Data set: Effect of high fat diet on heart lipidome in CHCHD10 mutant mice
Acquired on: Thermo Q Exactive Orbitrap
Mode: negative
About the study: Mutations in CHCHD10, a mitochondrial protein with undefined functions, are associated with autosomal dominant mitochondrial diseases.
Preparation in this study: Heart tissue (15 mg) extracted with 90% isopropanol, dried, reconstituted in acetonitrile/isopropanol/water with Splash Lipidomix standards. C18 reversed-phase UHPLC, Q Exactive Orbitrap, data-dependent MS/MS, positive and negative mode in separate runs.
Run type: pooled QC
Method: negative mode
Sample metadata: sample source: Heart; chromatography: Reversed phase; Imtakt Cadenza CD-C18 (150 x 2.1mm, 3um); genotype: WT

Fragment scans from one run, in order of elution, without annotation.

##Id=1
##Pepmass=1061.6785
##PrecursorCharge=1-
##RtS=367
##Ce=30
mass/charge	Intensity
281.2487	1.00
255.2334	0.66
480.3099	0.51
506.3249	0.40
224.0696	0.05
213.8415	0.03
177.8535	0.03
END

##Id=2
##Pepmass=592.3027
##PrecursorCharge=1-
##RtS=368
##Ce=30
mass/charge	Intensity
96.9696	1.00
78.9590	0.28
96.9602	0.14
END

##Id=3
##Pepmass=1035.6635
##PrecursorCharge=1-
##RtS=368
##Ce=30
mass/charge	Intensity
255.2329	1.00
480.3098	0.55
224.0687	0.11
END

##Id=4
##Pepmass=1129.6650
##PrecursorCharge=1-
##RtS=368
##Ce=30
mass/charge	Intensity
112.9855	1.00
255.2344	0.09
167.0857	0.07
390.1780	0.07
67.9514	0.06
187.0261	0.06
157.8221	0.06
50.0428	0.06
END

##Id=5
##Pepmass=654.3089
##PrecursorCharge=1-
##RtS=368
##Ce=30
mass/charge	Intensity
115.9206	1.00
158.9756	0.63
130.9831	0.06
603.8453	0.04
100.9334	0.04
444.8859	0.04
466.2042	0.03
129.0217	0.03
80.8965	0.03
END

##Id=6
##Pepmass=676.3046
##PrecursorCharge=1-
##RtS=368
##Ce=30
mass/charge	Intensity
112.9857	1.00
96.9693	0.06
157.1673	0.04
659.5569	0.04
180.9736	0.04
294.1136	0.04
151.0003	0.04
346.9169	0.04
84.9905	0.03
END

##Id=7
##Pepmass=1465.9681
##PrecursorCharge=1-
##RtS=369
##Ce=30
mass/charge	Intensity
1352.1469	1.00
817.5189	0.98
679.3458	0.95
1327.3080	0.93
1425.0607	0.89
427.2468	0.81
556.4885	0.80
104.0757	0.66
67.0423	0.61
END

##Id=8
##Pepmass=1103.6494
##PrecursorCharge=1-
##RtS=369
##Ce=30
mass/charge	Intensity
112.9856	1.00
255.2329	0.10
480.3087	0.06
705.3452	0.05
342.0860	0.04
440.7827	0.04
109.8491	0.04
324.2121	0.04
497.9822	0.04
257.7882	0.04
END

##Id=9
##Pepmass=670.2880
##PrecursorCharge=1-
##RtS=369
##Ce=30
mass/charge	Intensity
174.9561	1.00
146.9613	0.66
485.3383	0.04
580.3117	0.04
169.9465	0.04
377.7900	0.03
96.9776	0.03
82.0734	0.03
END

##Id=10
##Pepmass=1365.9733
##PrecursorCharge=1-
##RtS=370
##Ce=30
mass/charge	Intensity
878.1487	1.00
659.5832	0.99
587.9520	0.92
1119.8209	0.84
1132.3602	0.83
68.9756	0.68
51.0799	0.54
END

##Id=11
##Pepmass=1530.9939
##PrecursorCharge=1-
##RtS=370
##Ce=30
mass/charge	Intensity
255.2331	1.00
480.3090	0.62
224.0697	0.11
540.3279	0.06
91.8102	0.05
1176.7755	0.04
1321.2543	0.04
740.2542	0.03
899.3472	0.03
270.0457	0.03
END

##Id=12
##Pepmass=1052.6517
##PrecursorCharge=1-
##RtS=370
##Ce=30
mass/charge	Intensity
61.9880	1.00
255.2334	0.08
480.2965	0.06
281.2504	0.05
83.0086	0.05
688.1342	0.04
532.6597	0.04
103.0917	0.04
101.8706	0.04
152.9964	0.04
END

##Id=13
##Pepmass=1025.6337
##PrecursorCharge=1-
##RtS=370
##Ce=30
mass/charge	Intensity
255.2331	1.00
480.3093	0.62
445.0236	0.06
713.4686	0.06
787.7484	0.06
319.6985	0.05
END

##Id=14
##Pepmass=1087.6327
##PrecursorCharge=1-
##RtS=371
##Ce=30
mass/charge	Intensity
96.9695	1.00
96.9599	0.28
281.2491	0.28
78.9590	0.23
592.3030	0.09
497.4223	0.07
346.7916	0.07
574.4399	0.06
570.8187	0.06
61.9181	0.05
END

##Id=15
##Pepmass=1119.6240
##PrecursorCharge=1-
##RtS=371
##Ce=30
mass/charge	Intensity
255.2330	1.00
480.3079	0.71
160.0340	0.23
919.4376	0.22
128.9591	0.21
82.0873	0.18
END

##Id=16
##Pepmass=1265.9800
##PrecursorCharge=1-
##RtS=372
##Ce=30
mass/charge	Intensity
91.8097	1.00
194.3870	0.88
188.6437	0.72
386.2807	0.70
178.5426	0.68
163.6570	0.68
111.6384	0.67
114.5660	0.65
80.5549	0.65
82.7531	0.64
END

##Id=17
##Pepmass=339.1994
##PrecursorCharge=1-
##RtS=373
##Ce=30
mass/charge	Intensity
339.2000	1.00
183.0121	0.08
261.8469	0.01
104.9789	0.01
243.8573	0.01
222.0326	0.01
59.0134	0.01
END

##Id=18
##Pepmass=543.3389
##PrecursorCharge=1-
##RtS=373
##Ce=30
mass/charge	Intensity
256.2365	1.00
483.3180	0.75
257.2398	0.60
255.2333	0.54
258.2416	0.45
482.3141	0.16
481.3116	0.11
224.0691	0.05
225.0728	0.05
78.9590	0.05
END

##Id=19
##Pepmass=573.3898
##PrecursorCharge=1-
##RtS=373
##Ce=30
mass/charge	Intensity
288.2925	1.00
513.3694	0.34
224.0691	0.08
78.9589	0.04
END

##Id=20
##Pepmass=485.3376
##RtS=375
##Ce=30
mass/charge	Intensity
288.2925	1.00
485.3383	0.06
END

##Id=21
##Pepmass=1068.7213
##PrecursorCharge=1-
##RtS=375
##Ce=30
mass/charge	Intensity
288.2917	1.00
255.2331	0.96
480.3098	0.75
513.3696	0.67
428.3521	0.10
61.9821	0.09
175.8544	0.09
352.8325	0.08
129.9901	0.08
END

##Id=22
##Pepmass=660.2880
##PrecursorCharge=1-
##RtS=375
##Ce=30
mass/charge	Intensity
96.9695	1.00
164.9573	0.48
594.6495	0.07
136.8652	0.06
161.9805	0.06
561.5283	0.06
366.8781	0.06
57.9091	0.05
END

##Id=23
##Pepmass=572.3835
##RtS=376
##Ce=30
mass/charge	Intensity
287.2863	1.00
288.2926	0.72
512.3633	0.35
513.3690	0.30
224.0694	0.16
152.9961	0.03
END

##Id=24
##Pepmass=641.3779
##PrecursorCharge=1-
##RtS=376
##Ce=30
mass/charge	Intensity
112.9856	1.00
146.0463	0.13
61.9880	0.06
END

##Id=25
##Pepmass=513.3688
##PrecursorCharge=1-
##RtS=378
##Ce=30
mass/charge	Intensity
288.2926	1.00
513.3690	0.17
224.0688	0.08
78.9590	0.04
END

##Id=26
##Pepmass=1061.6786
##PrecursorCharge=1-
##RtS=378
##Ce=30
mass/charge	Intensity
281.2485	1.00
255.2330	1.00
480.3091	0.70
506.3246	0.58
224.0701	0.21
549.2714	0.08
1031.8621	0.06
626.4221	0.06
485.8999	0.06
299.2109	0.06
END

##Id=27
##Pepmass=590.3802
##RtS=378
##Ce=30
mass/charge	Intensity
61.9881	1.00
305.2484	0.04
END

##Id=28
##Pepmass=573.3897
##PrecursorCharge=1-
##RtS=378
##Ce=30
mass/charge	Intensity
290.2993	1.00
289.2963	0.90
288.2928	0.81
515.3750	0.75
224.0695	0.15
514.3712	0.10
225.0730	0.09
78.9590	0.08
513.3632	0.03
226.0749	0.03
END

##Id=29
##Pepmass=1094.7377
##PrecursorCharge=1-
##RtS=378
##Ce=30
mass/charge	Intensity
288.2927	1.00
281.2486	0.80
506.3265	0.59
513.3682	0.48
224.0701	0.08
668.7680	0.08
723.4566	0.07
961.1879	0.07
59.9424	0.06
END

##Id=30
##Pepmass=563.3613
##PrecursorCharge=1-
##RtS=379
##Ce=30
mass/charge	Intensity
288.2927	1.00
513.3688	0.31
224.0691	0.07
78.9588	0.04
END

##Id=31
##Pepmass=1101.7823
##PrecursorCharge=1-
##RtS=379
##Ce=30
mass/charge	Intensity
288.2924	1.00
513.3694	0.60
233.1091	0.07
243.1060	0.07
133.1275	0.07
477.1828	0.07
321.3526	0.06
445.4782	0.06
210.8137	0.06
631.5565	0.06
END

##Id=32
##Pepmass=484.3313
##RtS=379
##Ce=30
mass/charge	Intensity
287.2865	1.00
288.2934	0.31
256.2364	0.19
288.2645	0.03
152.9962	0.03
255.2343	0.03
END

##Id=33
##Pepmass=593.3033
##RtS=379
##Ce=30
mass/charge	Intensity
78.9590	1.00
308.2680	0.85
307.2645	0.73
357.0889	0.70
96.9695	0.37
593.3012	0.28
533.3425	0.25
532.3400	0.04
307.2982	0.03
END

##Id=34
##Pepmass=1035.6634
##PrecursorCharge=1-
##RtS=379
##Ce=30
mass/charge	Intensity
255.2338	1.00
480.3080	0.48
915.2334	0.13
325.3337	0.12
919.7036	0.10
231.8562	0.09
83.1039	0.09
237.7476	0.09
85.8892	0.08
END

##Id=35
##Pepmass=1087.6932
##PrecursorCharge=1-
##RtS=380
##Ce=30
mass/charge	Intensity
281.2488	1.00
506.3247	0.53
990.7755	0.05
737.3706	0.05
426.7946	0.05
986.8920	0.04
880.2880	0.04
337.0063	0.04
232.9447	0.04
109.9717	0.04
END

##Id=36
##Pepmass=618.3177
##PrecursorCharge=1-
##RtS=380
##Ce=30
mass/charge	Intensity
96.9695	1.00
78.9590	0.27
96.9603	0.18
89.0242	0.03
END

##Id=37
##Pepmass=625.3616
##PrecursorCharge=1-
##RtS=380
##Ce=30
mass/charge	Intensity
96.9695	1.00
78.9590	0.32
96.9598	0.22
61.9880	0.08
102.9571	0.06
320.8547	0.05
452.1066	0.05
407.8014	0.04
384.0661	0.04
END

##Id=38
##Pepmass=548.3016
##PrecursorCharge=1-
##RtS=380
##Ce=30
mass/charge	Intensity
61.9880	1.00
307.0595	0.03
259.0170	0.03
108.1430	0.03
END

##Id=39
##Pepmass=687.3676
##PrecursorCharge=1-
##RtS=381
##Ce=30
mass/charge	Intensity
115.9206	1.00
158.9758	0.41
96.9695	0.29
409.8886	0.07
258.9122	0.07
130.9835	0.06
78.9590	0.06
183.8848	0.06
130.1179	0.06
END

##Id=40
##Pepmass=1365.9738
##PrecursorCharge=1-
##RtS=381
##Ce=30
mass/charge	Intensity
1055.5544	1.00
516.2625	0.96
508.3954	0.91
119.1497	0.82
339.9412	0.80
470.7628	0.78
346.0869	0.76
69.1001	0.61
END

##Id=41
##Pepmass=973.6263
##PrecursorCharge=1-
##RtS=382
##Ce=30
mass/charge	Intensity
255.2330	1.00
452.2785	0.44
196.0378	0.09
END

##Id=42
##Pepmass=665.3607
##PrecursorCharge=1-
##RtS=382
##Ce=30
mass/charge	Intensity
78.9590	1.00
357.0898	0.68
665.3568	0.23
96.9694	0.22
647.3483	0.16
580.8488	0.05
531.7071	0.04
71.9045	0.03
END

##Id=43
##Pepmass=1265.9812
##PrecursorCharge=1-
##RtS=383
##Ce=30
mass/charge	Intensity
1130.4478	1.00
344.2924	0.74
277.3247	0.71
179.8378	0.66
54.0397	0.57
59.9223	0.55
END

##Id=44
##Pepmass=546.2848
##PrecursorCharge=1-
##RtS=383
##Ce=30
mass/charge	Intensity
61.9880	1.00
281.2476	0.36
478.2944	0.05
404.1104	0.03
175.8882	0.03
144.9862	0.03
157.0801	0.03
END

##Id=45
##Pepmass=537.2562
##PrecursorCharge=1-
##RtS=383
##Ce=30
mass/charge	Intensity
255.2327	1.00
61.9881	0.27
452.2793	0.24
256.2370	0.15
537.2549	0.14
196.0390	0.10
END

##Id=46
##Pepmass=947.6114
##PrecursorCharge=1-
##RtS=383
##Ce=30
mass/charge	Intensity
255.2329	1.00
452.2797	0.45
196.0383	0.06
822.2725	0.05
77.9231	0.05
349.0544	0.04
306.6918	0.04
207.0707	0.04
280.8063	0.04
END

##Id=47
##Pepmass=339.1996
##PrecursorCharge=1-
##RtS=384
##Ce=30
mass/charge	Intensity
339.2000	1.00
183.0124	0.07
168.2501	0.01
203.4594	0.01
53.2590	0.01
84.6562	0.01
217.4360	0.01
66.9883	0.01
END

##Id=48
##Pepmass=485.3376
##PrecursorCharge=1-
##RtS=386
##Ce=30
mass/charge	Intensity
288.2926	1.00
485.3376	0.10
END

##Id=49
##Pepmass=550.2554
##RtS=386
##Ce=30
mass/charge	Intensity
255.2329	1.00
452.2783	0.43
96.9599	0.13
196.0383	0.09
61.9879	0.05
END

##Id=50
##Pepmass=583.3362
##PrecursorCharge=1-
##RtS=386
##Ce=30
mass/charge	Intensity
61.9881	1.00
288.2928	0.13
424.4773	0.04
415.4552	0.04
196.0378	0.03
END

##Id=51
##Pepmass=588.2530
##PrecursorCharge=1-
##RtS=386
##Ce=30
mass/charge	Intensity
255.2333	1.00
452.2784	0.50
196.0386	0.12
303.2333	0.05
520.2603	0.04
201.8351	0.04
237.1481	0.03
81.0405	0.03
154.8282	0.03
END

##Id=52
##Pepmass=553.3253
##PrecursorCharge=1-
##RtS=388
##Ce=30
mass/charge	Intensity
288.2927	1.00
485.3375	0.29
196.0375	0.13
255.2325	0.08
78.9590	0.03
END

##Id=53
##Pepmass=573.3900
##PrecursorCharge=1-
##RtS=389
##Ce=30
mass/charge	Intensity
288.2926	1.00
513.3690	0.34
224.0698	0.09
78.9590	0.03
END

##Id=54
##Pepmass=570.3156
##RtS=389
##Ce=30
mass/charge	Intensity
288.2926	1.00
61.9880	0.23
485.3375	0.22
570.3136	0.13
196.0382	0.13
289.2970	0.12
78.9588	0.04
342.3628	0.03
END

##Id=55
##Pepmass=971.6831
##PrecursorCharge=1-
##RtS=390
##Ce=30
mass/charge	Intensity
288.2928	1.00
485.3383	0.32
196.0379	0.07
288.3187	0.04
852.2834	0.04
END

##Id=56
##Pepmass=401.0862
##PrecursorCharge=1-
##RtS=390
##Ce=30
mass/charge	Intensity
96.9927	1.00
155.0150	0.67
175.0210	0.29
105.0178	0.25
94.9970	0.22
225.0609	0.18
133.0131	0.17
348.2283	0.17
75.9690	0.15
242.1931	0.14
END

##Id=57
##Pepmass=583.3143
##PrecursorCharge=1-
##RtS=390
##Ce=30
mass/charge	Intensity
288.2928	1.00
485.3375	0.36
61.9881	0.25
96.9600	0.15
196.0387	0.10
78.9587	0.03
END

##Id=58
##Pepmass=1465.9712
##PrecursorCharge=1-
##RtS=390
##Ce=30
mass/charge	Intensity
541.3906	1.00
391.1137	0.90
516.1049	0.89
98.9321	0.89
518.3791	0.81
70.1028	0.70
END

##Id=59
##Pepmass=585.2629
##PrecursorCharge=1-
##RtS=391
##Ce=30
mass/charge	Intensity
152.9961	1.00
585.2627	0.85
78.9588	0.84
288.2928	0.61
196.8948	0.57
300.2620	0.49
299.2593	0.39
508.2124	0.14
115.9211	0.13
141.9599	0.12
END

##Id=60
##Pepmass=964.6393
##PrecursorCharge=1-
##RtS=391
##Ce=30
mass/charge	Intensity
281.2487	1.00
288.2927	0.97
478.2934	0.33
485.3375	0.32
196.0377	0.16
140.0114	0.04
288.3256	0.03
END
